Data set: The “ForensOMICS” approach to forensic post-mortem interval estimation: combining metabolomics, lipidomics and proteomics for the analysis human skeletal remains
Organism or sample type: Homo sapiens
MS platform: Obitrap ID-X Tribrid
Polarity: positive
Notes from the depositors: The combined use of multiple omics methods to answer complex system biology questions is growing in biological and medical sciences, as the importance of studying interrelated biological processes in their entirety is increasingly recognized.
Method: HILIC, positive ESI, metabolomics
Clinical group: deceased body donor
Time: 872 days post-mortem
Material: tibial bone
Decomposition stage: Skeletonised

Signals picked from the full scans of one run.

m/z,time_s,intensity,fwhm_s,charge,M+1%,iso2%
200.1275,158,1.6e5,3,-,-,-
380.2796,158,1.6e5,5,-,-,-
396.3106,158,1.6e5,5,-,-,-
177.1018,158,1.5e5,2,-,-,-
142.0859,158,1.5e5,3,-,-,-
426.3575,158,1.4e5,3,-,-,-
223.1686,158,1.4e5,3,-,-,-
532.3984,158,1.3e5,3,-,-,-
272.2577,158,1.3e5,3,-,-,-
364.2839,158,1.2e5,4,-,-,-
397.2580,158,1.2e5,4,-,-,-
357.2065,158,1.2e5,6,-,-,-
410.3260,158,1.2e5,6,-,-,-
390.2276,158,1.1e5,6,-,-,-
278.1745,158,1.1e5,5,-,-,-
103.9552,158,9.2e4,11,-,-,-
336.2525,158,4.6e5,5,-,-,-
354.2999,158,3.9e5,4,-,-,-
558.4148,158,2.6e5,7,-,-,-
306.2422,158,2.4e5,3,-,-,-
412.2689,158,1.9e5,6,-,-,-
357.3470,158,1.8e5,3,-,-,-
496.3986,158,1.7e5,3,-,-,-
442.3523,158,1.7e5,4,-,-,-
348.2167,158,1.6e5,7,-,-,-
392.2432,158,1.3e5,6,-,-,-
350.2322,159,3.8e5,5,-,-,-
393.3110,159,3.7e5,4,-,-,-
365.2797,159,3.0e5,5,-,-,-
398.3262,159,2.8e5,5,-,-,-
396.2740,159,2.5e5,5,-,-,-
310.2002,159,2.5e5,2,-,-,-
482.3833,159,2.5e5,3,-,-,-
256.1749,159,2.3e5,3,-,-,-
620.4500,159,1.9e5,6,-,-,-
450.3207,159,1.7e5,6,-,-,-
576.4242,159,1.6e5,4,-,-,-
352.2477,159,1.6e5,8,-,-,-
386.3264,159,1.6e5,4,-,-,-
578.4109,159,1.5e5,3,-,-,-
